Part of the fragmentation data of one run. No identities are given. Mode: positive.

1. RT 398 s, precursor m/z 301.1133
peak	ProductMz	I
1	76.036	50
2	84.039	100
3	98.057	50
4	127.079	50
5	129.062	50
6	152.040	100
7	152.050	50
8	169.058	50
9	169.081	50
10	194.051	50

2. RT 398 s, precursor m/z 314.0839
peak	ProductMz	I
1	70.068	100
2	74.058	100

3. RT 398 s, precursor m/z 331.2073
peak	ProductMz	I
1	70.065	100
2	117.066	100
3	129.094	100
4	175.111	100

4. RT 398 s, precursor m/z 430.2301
peak	ProductMz	I
1	129.102	100
2	186.126	100
3	297.151	100

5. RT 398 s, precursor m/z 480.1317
peak	ProductMz	I
1	75.088	12
2	146.157	24
3	155.117	12
4	233.120	24
5	233.131	12
6	250.147	12
7	301.205	12
8	304.205	49
9	315.214	12
10	321.217	24
11	382.076	12
12	402.292	12
13	406.242	12
14	419.231	12
15	419.248	24
16	436.270	24
17	463.231	24
18	480.128	100

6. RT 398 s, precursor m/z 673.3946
peak	ProductMz	I
1	460.290	100

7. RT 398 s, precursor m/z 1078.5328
peak	ProductMz	I
1	1078.090	25
2	1078.386	25
3	1078.450	25
4	1078.478	50
5	1078.533	75
6	1078.552	25
7	1078.584	100
8	1079.000	25

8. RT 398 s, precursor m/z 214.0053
peak	ProductMz	I
1	59.059	100
2	110.069	100
3	110.078	100
4	111.073	67
5	214.005	33

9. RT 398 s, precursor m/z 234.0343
peak	ProductMz	I
1	59.057	50
2	84.040	50
3	93.045	50
4	110.069	50
5	123.056	100
6	152.083	50
7	155.072	100
8	163.096	50
9	173.072	50

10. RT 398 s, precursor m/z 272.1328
peak	ProductMz	I
1	70.068	33
2	72.078	33
3	110.063	33
4	140.998	67
5	150.980	67
6	165.979	33
7	165.988	33
8	166.985	67
9	168.000	67
10	168.011	100
11	195.078	100
12	226.117	33

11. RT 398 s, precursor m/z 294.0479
peak	ProductMz	I
1	86.100	50
2	88.038	50
3	100.019	50
4	104.099	50
5	104.109	100
6	145.053	50
7	146.017	50
8	161.068	50
9	203.044	100
10	212.118	100
11	230.122	50
12	230.135	50

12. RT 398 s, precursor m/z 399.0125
peak	ProductMz	I
1	56.047	6
2	56.054	3
3	61.010	3
4	74.020	3
5	97.024	21
6	102.050	25
7	136.061	65
8	145.022	3
9	163.044	8
10	192.027	3
11	207.992	6
12	208.008	6
13	229.981	8
14	250.098	100
15	271.098	3
16	298.103	8
17	298.115	3
18	381.986	3
19	399.012	3

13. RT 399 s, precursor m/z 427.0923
peak	ProductMz	I
1	70.062	67
2	130.049	67
3	131.989	33
4	132.002	33
5	142.058	33
6	145.056	33
7	176.033	67
8	177.028	100
9	205.015	33
10	211.012	67
11	235.017	67
12	249.028	33
13	249.048	33
14	249.068	33
15	251.068	33
16	257.966	33
17	277.020	33

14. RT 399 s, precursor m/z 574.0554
peak	ProductMz	I
1	70.065	18
2	136.069	36
3	192.021	36
4	232.092	36
5	383.038	18
6	405.022	100
7	405.045	36
8	418.975	36
9	427.001	36
10	428.015	18
11	428.041	36
12	522.956	18
13	574.062	99

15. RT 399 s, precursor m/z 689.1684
peak	ProductMz	I
1	176.064	20
2	176.078	20
3	280.031	20
4	355.070	60
5	355.100	20
6	380.071	20
7	455.062	20
8	455.113	40
9	530.137	100
10	680.295	20

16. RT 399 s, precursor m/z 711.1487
peak	ProductMz	I
1	618.316	100
2	633.185	100
3	666.366	100
4	667.175	100

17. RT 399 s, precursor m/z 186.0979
peak	ProductMz	I
1	72.047	17
2	81.043	100
3	81.053	17
4	82.052	17
5	83.058	8
6	86.096	8
7	96.011	8
8	99.046	8
9	109.030	8
10	109.038	8
11	123.067	80
12	124.065	8
13	124.083	8
14	127.002	8
15	151.062	17
16	169.076	8

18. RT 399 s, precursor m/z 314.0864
peak	ProductMz	I
1	70.068	100
2	74.055	100
3	84.040	100
4	240.102	100

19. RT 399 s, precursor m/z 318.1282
peak	ProductMz	I
1	123.055	67
2	158.087	67
3	158.096	33
4	186.083	100
5	235.049	33

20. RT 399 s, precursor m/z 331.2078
peak	ProductMz	I
1	70.063	100
2	98.979	100
3	98.987	100
4	129.099	100
5	136.072	100
6	154.060	100
7	175.102	100
8	175.131	100
9	197.101	100
10	199.108	100
11	296.172	100
12	331.204	100

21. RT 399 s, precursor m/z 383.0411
peak	ProductMz	I
1	40.962	13
2	161.991	13
3	174.006	13
4	174.992	13
5	191.995	13
6	192.019	27
7	203.050	7
8	206.089	7
9	207.983	7
10	213.996	100
11	253.989	20
12	254.009	7
13	323.116	7
14	338.121	7
15	341.138	7
16	365.045	13
17	365.993	7
18	366.012	20
19	366.023	13

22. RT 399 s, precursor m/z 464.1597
peak	ProductMz	I
1	70.064	9
2	104.050	9
3	243.088	9
4	464.153	100

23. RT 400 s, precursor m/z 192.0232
peak	ProductMz	I
1	58.989	50
2	62.977	50
3	82.062	100
4	160.056	50

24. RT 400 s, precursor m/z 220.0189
peak	ProductMz	I
1	62.982	100
2	84.040	100
3	89.043	100
4	205.148	100

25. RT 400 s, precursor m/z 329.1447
peak	ProductMz	I
1	82.062	5
2	84.056	33
3	84.076	9
4	98.983	5
5	107.054	5
6	109.074	5
7	110.072	9
8	119.050	5
9	120.049	9
10	123.077	9
11	134.072	18
12	136.085	18
13	148.098	5
14	151.095	23
15	152.071	5
16	156.072	9
17	156.079	5
18	162.066	9
19	176.066	5
20	176.085	5
21	177.112	5
22	180.070	14
23	184.065	5
24	197.107	100
25	199.049	5
26	239.101	5
27	263.126	5
28	293.128	9

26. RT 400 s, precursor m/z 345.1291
peak	ProductMz	I
1	71.063	25
2	84.052	75
3	98.058	25
4	114.051	25
5	138.053	25
6	142.049	50
7	163.089	50
8	165.055	25
9	168.070	25
10	181.055	25
11	196.065	50
12	196.078	100
13	197.099	50
14	198.045	75
15	206.081	25
16	213.097	75
17	226.070	50
18	238.092	25
19	244.081	50
20	257.118	25
21	283.122	25
22	300.113	25
23	301.146	50

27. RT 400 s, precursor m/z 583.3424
peak	ProductMz	I
1	70.063	3
2	161.124	8
3	161.148	3
4	169.131	3
5	197.133	3
6	220.016	5
7	227.101	5
8	324.155	3
9	324.168	3
10	356.159	3
11	357.239	52
12	395.220	5
13	423.219	10
14	423.242	8
15	468.280	3
16	486.269	5
17	486.303	3
18	547.318	5
19	547.334	3
20	551.299	3
21	551.329	3
22	581.526	3
23	583.341	100

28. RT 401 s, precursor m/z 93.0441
peak	ProductMz	I
1	66.038	100
2	93.042	67

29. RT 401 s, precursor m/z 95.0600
peak	ProductMz	I
1	41.038	67
2	42.037	33
3	67.036	33
4	68.051	100

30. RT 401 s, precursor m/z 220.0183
peak	ProductMz	I
1	57.070	50
2	62.976	50
3	62.984	100
4	74.026	100
5	88.033	50
6	104.986	50
7	177.132	50

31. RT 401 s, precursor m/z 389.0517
peak	ProductMz	I
1	117.005	11
2	126.970	5
3	131.045	11
4	168.005	5
5	170.002	16
6	181.983	5
7	189.981	5
8	195.074	5
9	199.990	11
10	214.005	21
11	218.144	5
12	223.984	11
13	224.000	11
14	233.971	11
15	233.981	11
16	235.094	5
17	236.006	21
18	241.995	100
19	257.113	5
20	292.111	5
21	292.128	11

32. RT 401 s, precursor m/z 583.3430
peak	ProductMz	I
1	70.064	2
2	161.126	12
3	169.134	2
4	197.134	2
5	199.106	2
6	227.084	2
7	227.101	6
8	260.203	4
9	270.182	2
10	324.148	2
11	325.209	2
12	357.258	39
13	423.216	6
14	423.228	4
15	461.001	2
16	468.286	2
17	486.303	6
18	547.305	2
19	547.331	2
20	565.314	2
21	565.344	2
22	583.337	100

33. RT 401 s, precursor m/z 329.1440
peak	ProductMz	I
1	45.044	5
2	84.056	38
3	84.078	5
4	98.991	10
5	109.082	5
6	110.067	10
7	114.057	10
8	120.041	5
9	123.073	5
10	129.097	5
11	134.063	20
12	134.073	10
13	136.082	35
14	151.099	37
15	156.072	5
16	162.066	5
17	174.053	5
18	180.073	15
19	197.105	100
20	229.102	5
21	239.110	5
22	240.128	5
23	283.106	5
24	329.143	10

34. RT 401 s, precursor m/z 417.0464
peak	ProductMz	I
1	62.982	4
2	70.060	4
3	116.063	4
4	126.968	4
5	127.079	4
6	141.094	4
7	153.983	4
8	156.058	4
9	158.096	4
10	175.113	8
11	197.105	4
12	199.982	8
13	201.096	4
14	202.008	4
15	203.154	8
16	212.095	4
17	220.018	8
18	223.979	12
19	223.992	8
20	241.998	100
21	267.100	4
22	267.114	4
23	318.199	4
24	399.242	4

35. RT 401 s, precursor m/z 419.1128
peak	ProductMz	I
1	42.032	2
2	81.042	2
3	86.092	4
4	122.067	100
5	126.034	18
6	140.075	2
7	144.042	2
8	209.047	2
9	227.098	2
10	235.148	2
11	241.987	2
12	242.002	4
13	242.991	2
14	298.040	10
15	362.041	2

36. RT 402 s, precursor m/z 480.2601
peak	ProductMz	I
1	72.077	8
2	75.089	16
3	130.043	8
4	136.072	8
5	146.168	8
6	155.112	23
7	158.091	8
8	172.145	16
9	177.099	8
10	223.076	8
11	232.141	23
12	233.127	23
13	233.146	8
14	250.153	16
15	304.190	16
16	304.204	31
17	315.036	16
18	317.200	16
19	331.206	16
20	333.058	16
21	365.155	16
22	409.178	16
23	409.192	23
24	419.236	23
25	419.265	16
26	436.275	16
27	463.230	23
28	480.263	100

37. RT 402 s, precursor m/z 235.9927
peak	ProductMz	I
1	84.047	100
2	131.056	100

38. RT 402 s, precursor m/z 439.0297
peak	ProductMz	I
1	220.008	11
2	223.984	11
3	242.004	100
4	263.970	11
5	323.991	23
6	324.006	11
7	324.022	11
8	342.178	11

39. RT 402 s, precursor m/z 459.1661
peak	ProductMz	I
1	116.067	27
2	140.083	9
3	197.103	18
4	256.085	27
5	256.101	52
6	256.107	27
7	316.193	9
8	326.183	9
9	327.135	9
10	331.107	18
11	344.182	9
12	361.173	9
13	362.167	9
14	442.121	18
15	442.148	27
16	442.257	9
17	459.163	100

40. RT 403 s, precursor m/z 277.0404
peak	ProductMz	I
1	60.043	57
2	62.976	19
3	62.985	38
4	84.042	57
5	102.053	100
6	116.067	19
7	130.043	57
8	130.054	19
9	148.052	19
10	159.094	19
11	161.030	19
12	187.034	19

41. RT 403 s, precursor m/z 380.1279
peak	ProductMz	I
1	56.048	3
2	84.044	28
3	88.043	6
4	100.036	6
5	102.058	23
6	116.031	6
7	130.048	47
8	131.027	3
9	134.046	15
10	148.059	100
11	165.033	3

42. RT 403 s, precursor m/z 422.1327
peak	ProductMz	I
1	70.061	33
2	115.039	33
3	245.075	100
4	245.088	100
5	257.059	100
6	257.068	67
7	257.096	33
8	299.070	33
9	377.088	33
10	377.115	67
11	377.132	33

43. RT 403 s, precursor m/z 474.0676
peak	ProductMz	I
1	129.102	80
2	162.011	40
3	181.977	20
4	200.000	40
5	201.116	20
6	230.152	20
7	246.176	20
8	277.037	20
9	299.023	100
10	309.106	20
11	323.185	20
12	429.120	20
13	429.149	20
14	429.169	40

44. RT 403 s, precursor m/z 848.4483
peak	ProductMz	I
1	283.172	50
2	830.482	100

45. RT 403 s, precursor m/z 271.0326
peak	ProductMz	I
1	70.064	100

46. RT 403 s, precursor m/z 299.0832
peak	ProductMz	I
1	127.033	100
2	148.023	100
3	193.105	100

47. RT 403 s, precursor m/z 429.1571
peak	ProductMz	I
1	123.050	12
2	143.039	6
3	155.036	1
4	192.026	2
5	209.053	6
6	209.067	2
7	220.070	2
8	225.068	3
9	225.085	3
10	226.073	6
11	226.098	2
12	238.085	4
13	243.096	11
14	265.115	1
15	269.065	1
16	269.084	1
17	283.186	1
18	292.095	2
19	309.111	22
20	312.118	3
21	314.129	1
22	340.099	4
23	340.130	3
24	341.107	1
25	358.114	19
26	411.139	3
27	412.137	3
28	429.152	100

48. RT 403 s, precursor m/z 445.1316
peak	ProductMz	I
1	129.093	5
2	156.070	5
3	184.072	5
4	203.154	5
5	243.153	5
6	259.066	5
7	259.082	10
8	282.156	5
9	309.131	5
10	325.085	15
11	374.073	5
12	374.089	10
13	428.096	5
14	429.155	10
15	429.175	5
16	445.134	100

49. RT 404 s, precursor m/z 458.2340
peak	ProductMz	I
1	70.062	9
2	112.081	4
3	113.068	4
4	115.084	9
5	116.070	13
6	130.052	4
7	169.059	4
8	169.110	4
9	172.106	9
10	173.090	4
11	197.103	33
12	255.146	9
13	255.168	4
14	266.978	4
15	283.149	9
16	284.135	4
17	301.148	4
18	308.129	9
19	312.165	4
20	315.196	4
21	326.129	4
22	326.165	9
23	343.169	22
24	343.184	18
25	361.165	9
26	361.192	18
27	440.217	9
28	458.232	100

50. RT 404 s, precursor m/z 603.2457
peak	ProductMz	I
1	56.049	2
2	70.063	5
3	104.048	2
4	155.084	2
5	178.046	2
6	195.080	2
7	195.090	2
8	196.096	2
9	326.114	2
10	326.132	5
11	328.109	2
12	364.154	2
13	456.003	2
14	457.171	2
15	457.213	2
16	504.168	2
17	554.220	2
18	555.200	2
19	557.215	2
20	603.254	100

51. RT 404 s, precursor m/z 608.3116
peak	ProductMz	I
1	70.068	67
2	167.094	33
3	189.082	33
4	192.028	33
5	195.082	67
6	317.984	33
7	357.186	33
8	365.169	33
9	405.217	33
10	433.003	33
11	445.247	33
12	446.249	33
13	460.995	33
14	461.025	33
15	488.291	33
16	563.238	67
17	590.309	67
18	591.269	100
19	591.296	67
20	591.334	33
21	603.240	33
22	603.337	33

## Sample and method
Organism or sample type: Homo sapiens
MS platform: ABI Sciex 6600 TripleTOF
Sample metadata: strain: PLC/PRF/5 (PLC) hepatocellular carcinoma cell line; genotype: circLARP2 knockout; material: Cultured cells; chromatography: HILIC; ACQUITY UPLC BEH Amide (100 x 2.1mm,1.7um)
Title: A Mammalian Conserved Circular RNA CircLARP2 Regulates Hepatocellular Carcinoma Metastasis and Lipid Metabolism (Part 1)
